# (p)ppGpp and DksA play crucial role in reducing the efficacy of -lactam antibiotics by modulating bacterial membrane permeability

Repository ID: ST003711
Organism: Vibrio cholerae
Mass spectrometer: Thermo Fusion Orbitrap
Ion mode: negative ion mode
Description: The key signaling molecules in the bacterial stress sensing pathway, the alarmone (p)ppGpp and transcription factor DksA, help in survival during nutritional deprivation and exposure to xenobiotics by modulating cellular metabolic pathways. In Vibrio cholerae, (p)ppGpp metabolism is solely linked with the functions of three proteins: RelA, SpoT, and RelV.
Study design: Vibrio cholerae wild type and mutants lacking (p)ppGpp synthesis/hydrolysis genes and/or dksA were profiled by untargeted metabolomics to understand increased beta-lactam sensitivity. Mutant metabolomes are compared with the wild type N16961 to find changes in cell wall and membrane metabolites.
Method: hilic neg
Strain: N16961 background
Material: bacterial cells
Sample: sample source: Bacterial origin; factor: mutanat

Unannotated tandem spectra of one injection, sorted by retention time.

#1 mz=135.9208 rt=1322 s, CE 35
61.9881[999]
107.0499[218]
77.0955[129]

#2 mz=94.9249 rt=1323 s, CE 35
76.9697[999]
86.0543[213]
75.0064[210]
50.0714[207]

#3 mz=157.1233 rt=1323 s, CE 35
59.0135[999]

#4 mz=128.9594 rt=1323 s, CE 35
77.4014[999]
76.0293[974]
75.4327[967]
56.3994[959]
56.6335[936]
55.7366[904]
82.4928[889]
78.8226[878]
101.9059[856]
110.7098[833]
71.4453[808]
74.0326[789]

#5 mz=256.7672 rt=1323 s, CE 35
108.9016[999]
59.0135[849]
230.1199[144]
66.8976[142]
125.8620[140]

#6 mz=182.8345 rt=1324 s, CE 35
108.9013[999]
149.9890[461]
167.0080[374]
110.1327[341]
89.1115[318]

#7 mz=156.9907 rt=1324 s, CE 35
59.0135[999]

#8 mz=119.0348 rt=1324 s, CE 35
59.0135[999]

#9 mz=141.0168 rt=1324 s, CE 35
59.0135[999]
78.9186[12]

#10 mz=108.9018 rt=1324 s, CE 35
58.5055[999]
96.8510[944]
92.6736[895]
65.9223[869]
56.7929[840]
66.6293[830]
103.1686[809]
51.5116[798]

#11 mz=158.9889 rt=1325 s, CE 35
59.0135[999]
61.0178[73]
60.9927[25]
60.0167[23]
93.0882[13]

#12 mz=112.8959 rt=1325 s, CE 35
68.9953[999]
65.0123[498]
52.0327[463]
92.9087[379]

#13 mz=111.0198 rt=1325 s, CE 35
111.0194[999]
68.9115[909]
63.2432[876]
85.1469[854]
71.3138[833]
64.6140[806]
65.9018[777]
66.5792[776]

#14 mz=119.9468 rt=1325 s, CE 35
59.0135[999]
60.0169[69]

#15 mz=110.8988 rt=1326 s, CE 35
89.9082[999]
96.6614[923]
72.4240[886]
75.8045[860]
73.9331[841]

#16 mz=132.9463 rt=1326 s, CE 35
59.0134[999]
107.9444[213]
119.9169[207]
125.0671[206]

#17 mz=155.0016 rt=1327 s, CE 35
59.0135[999]
76.9696[14]

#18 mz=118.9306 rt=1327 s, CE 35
59.0135[999]

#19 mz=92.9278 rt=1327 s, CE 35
65.0140[999]
85.7229[661]
78.5444[645]
59.0134[599]
54.4144[592]
62.7469[549]
74.8811[536]

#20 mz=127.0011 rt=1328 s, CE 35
59.0135[999]
81.0358[102]
113.0197[90]
100.0462[83]

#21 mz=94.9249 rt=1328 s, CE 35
76.9696[999]
76.5201[360]
50.6581[359]
56.7097[335]
86.7778[326]
74.8206[294]

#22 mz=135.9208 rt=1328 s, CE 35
61.9880[999]
80.0508[175]
98.9242[166]
71.0072[135]

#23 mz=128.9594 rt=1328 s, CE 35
59.6465[999]
111.1607[958]
64.1952[954]
66.8981[952]
60.6514[936]
81.8849[919]
80.9526[846]

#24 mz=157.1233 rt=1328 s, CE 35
59.0135[999]

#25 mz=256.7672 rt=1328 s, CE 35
108.9016[999]
59.0135[696]
217.8968[128]
253.7658[122]
66.9896[106]

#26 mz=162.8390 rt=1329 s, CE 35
61.9880[999]
162.8383[248]
121.8304[146]
136.1198[139]

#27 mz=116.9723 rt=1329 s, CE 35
59.0133[999]
99.9252[590]
110.8995[359]

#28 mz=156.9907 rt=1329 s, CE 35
59.0135[999]

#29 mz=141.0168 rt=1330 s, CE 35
59.0135[999]

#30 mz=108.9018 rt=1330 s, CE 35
66.7091[999]
82.5603[999]
66.4023[904]
63.4089[888]
96.7058[839]
50.1074[820]
69.8860[813]
70.9378[793]
57.3968[792]
75.2882[790]
51.0757[786]

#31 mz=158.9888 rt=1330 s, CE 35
59.0135[999]
61.0176[44]
60.0167[41]
63.9162[14]
53.9402[12]

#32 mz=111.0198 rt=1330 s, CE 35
111.0195[999]
72.6274[803]
87.0958[697]
108.7110[655]

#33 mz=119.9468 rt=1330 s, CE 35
59.0135[999]
60.0168[67]

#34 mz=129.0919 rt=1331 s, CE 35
87.0832[999]
92.5246[896]
100.5671[829]
59.5095[810]
83.2206[764]
74.9604[719]
64.8996[656]

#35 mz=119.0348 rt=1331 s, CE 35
59.0135[999]

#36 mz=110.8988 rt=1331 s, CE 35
63.2012[999]
57.5489[870]
67.9972[727]
53.0196[666]

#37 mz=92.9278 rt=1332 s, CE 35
59.0135[999]
65.0140[697]
56.0673[470]

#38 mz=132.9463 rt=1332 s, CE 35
59.0134[999]
76.8511[289]
76.3557[274]
76.7576[272]
55.1226[270]
57.0965[262]
70.2690[251]
70.0372[237]
55.2757[237]
54.6071[223]

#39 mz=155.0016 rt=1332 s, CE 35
59.0135[999]
76.9696[16]

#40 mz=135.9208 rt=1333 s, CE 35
61.9880[999]
69.0116[130]
67.7396[130]
59.1431[126]
78.2328[121]
60.7732[116]
106.1975[113]
126.5001[113]
86.8416[112]
88.2600[110]

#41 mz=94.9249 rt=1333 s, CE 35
76.9695[999]
87.1870[288]
59.4679[270]

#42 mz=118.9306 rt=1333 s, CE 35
59.0135[999]

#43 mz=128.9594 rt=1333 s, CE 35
118.0216[999]
80.0007[967]
115.0404[841]
53.0528[823]

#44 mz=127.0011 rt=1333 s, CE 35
59.0135[999]
67.2591[107]
59.7439[102]
53.4616[98]
119.4501[97]
65.4750[95]
70.9132[92]
93.8516[90]

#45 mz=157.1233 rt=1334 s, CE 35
59.0135[999]

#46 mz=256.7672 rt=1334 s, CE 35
108.9016[999]
59.0134[559]
177.0227[125]
135.0629[108]
193.9145[106]
109.0446[105]

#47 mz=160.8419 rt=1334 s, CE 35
160.8413[999]
59.0134[805]
61.9879[734]
94.8539[547]
57.3487[540]
123.7736[524]
88.2496[521]
100.3375[512]

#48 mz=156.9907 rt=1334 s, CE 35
59.0135[999]

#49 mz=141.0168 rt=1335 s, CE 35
59.0135[999]

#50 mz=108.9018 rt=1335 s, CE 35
102.8189[999]
77.3652[939]
66.1183[909]
59.5808[899]
98.2145[877]
51.3795[814]
66.2583[780]
63.4593[766]

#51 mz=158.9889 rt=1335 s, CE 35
59.0135[999]
61.0176[49]
60.0168[43]
100.0403[16]
150.9921[14]
102.8490[13]
64.0893[12]

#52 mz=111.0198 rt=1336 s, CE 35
111.0199[999]
55.4267[977]
94.7509[959]
92.7608[918]
59.6497[894]
106.4646[889]

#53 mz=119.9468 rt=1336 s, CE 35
59.0135[999]
60.0168[68]

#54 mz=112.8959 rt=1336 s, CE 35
107.5819[999]
54.9303[731]
106.9550[694]
62.8152[690]
63.4585[689]

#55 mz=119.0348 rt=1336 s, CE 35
59.0135[999]

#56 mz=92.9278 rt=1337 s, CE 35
65.0141[999]
65.9980[765]
91.1292[563]
81.9281[558]

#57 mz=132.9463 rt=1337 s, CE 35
59.0135[999]
92.6051[190]
63.4834[184]
76.5700[182]
62.8500[181]
72.7349[175]
51.5649[175]
56.4596[173]
70.0639[169]
55.5806[166]
99.2481[166]
61.8787[154]

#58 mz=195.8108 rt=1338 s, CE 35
160.8417[999]
195.8103[158]
151.2765[95]
66.6561[79]
70.4801[75]
66.4026[74]
178.6410[74]
55.7492[73]
72.6635[72]
54.3884[66]

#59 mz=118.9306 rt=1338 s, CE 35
59.0135[999]

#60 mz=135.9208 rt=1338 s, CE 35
61.9880[999]
90.8965[148]
51.9086[139]
69.9721[132]

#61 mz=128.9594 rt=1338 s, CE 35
78.2106[999]
70.2901[823]
108.5271[771]
69.1731[753]
89.9263[753]
87.4405[752]
58.0707[701]
64.7761[681]

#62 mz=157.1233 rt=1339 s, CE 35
59.0135[999]

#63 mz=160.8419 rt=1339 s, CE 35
160.8416[999]
59.0133[699]
60.0168[498]
69.0368[396]
147.9055[356]
134.8729[349]

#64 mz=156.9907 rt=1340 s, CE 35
59.0135[999]

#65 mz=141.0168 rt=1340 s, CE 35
59.0135[999]

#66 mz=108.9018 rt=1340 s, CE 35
84.2273[999]
81.0281[932]
84.0148[878]
53.7866[805]
99.4213[805]
105.2424[800]
82.1678[771]

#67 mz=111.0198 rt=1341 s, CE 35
93.7894[999]
111.0197[970]
65.4486[921]
77.5674[860]
66.5827[838]
99.0420[823]
58.0137[818]
50.2033[760]

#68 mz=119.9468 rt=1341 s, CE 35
59.0135[999]
60.0169[64]

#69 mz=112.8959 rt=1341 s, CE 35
68.9953[999]
54.8479[550]
63.5169[550]
93.8881[521]
59.3843[509]
97.3624[493]
88.4981[492]
56.8181[490]
78.0027[486]
71.5803[475]
69.6621[443]

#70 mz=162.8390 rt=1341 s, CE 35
61.9879[999]
162.8387[324]
114.0207[247]
75.9627[208]

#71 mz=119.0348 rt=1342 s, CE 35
59.0135[999]

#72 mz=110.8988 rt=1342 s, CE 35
52.5792[999]
104.9886[903]

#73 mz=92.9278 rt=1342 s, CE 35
65.0141[999]
59.0133[836]
51.8358[657]
62.3908[657]
63.0132[622]
55.3079[607]
82.8385[604]
58.2841[590]

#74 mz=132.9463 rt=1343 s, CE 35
59.0135[999]
125.1439[206]
120.8316[204]
65.9597[202]
88.9609[192]
57.9604[165]

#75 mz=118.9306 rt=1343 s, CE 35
59.0135[999]

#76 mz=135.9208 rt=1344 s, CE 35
61.9880[999]
76.7012[148]
68.8514[140]

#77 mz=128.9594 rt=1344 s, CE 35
91.1404[999]
107.8340[994]
61.7006[946]
63.3441[917]
72.3784[880]
71.1113[871]
95.9341[844]

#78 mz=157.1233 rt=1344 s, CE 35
59.0135[999]

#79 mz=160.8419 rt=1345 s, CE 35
160.8416[999]
59.0134[972]
150.0385[450]
97.1364[438]
61.8941[420]

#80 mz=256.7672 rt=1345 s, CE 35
108.9017[999]
59.0135[646]
67.0093[147]
81.0474[143]
255.1181[142]
93.8884[140]
63.0784[115]

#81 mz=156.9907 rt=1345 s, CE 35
59.0135[999]

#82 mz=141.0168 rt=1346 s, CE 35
59.0135[999]

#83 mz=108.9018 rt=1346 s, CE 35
51.9579[999]
53.7919[962]
54.0643[915]
83.7952[889]
94.3921[837]

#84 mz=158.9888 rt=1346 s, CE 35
59.0135[999]
61.0176[62]
60.0166[15]
88.9511[13]
144.9952[13]
73.9150[13]

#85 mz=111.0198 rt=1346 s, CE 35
111.0195[999]
85.6761[516]
50.4048[485]
51.4262[470]
58.0612[467]
52.9898[420]

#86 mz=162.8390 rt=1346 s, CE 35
61.9880[999]
162.8389[372]
105.0158[217]
109.0048[183]

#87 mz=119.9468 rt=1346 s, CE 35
59.0135[999]
60.0169[67]

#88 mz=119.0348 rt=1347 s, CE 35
59.0135[999]

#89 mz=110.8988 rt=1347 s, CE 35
59.3720[999]
60.7448[936]
108.3385[890]
50.0870[878]
71.2590[821]

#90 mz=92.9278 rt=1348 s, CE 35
65.0140[999]
59.0134[872]
85.2700[605]
79.6763[570]
82.8410[550]
55.4927[549]
55.7032[549]
89.8103[540]
54.3180[515]
57.8846[481]

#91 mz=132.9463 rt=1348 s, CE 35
59.0135[999]
84.5627[251]
126.8193[227]
102.6515[223]
60.0036[216]
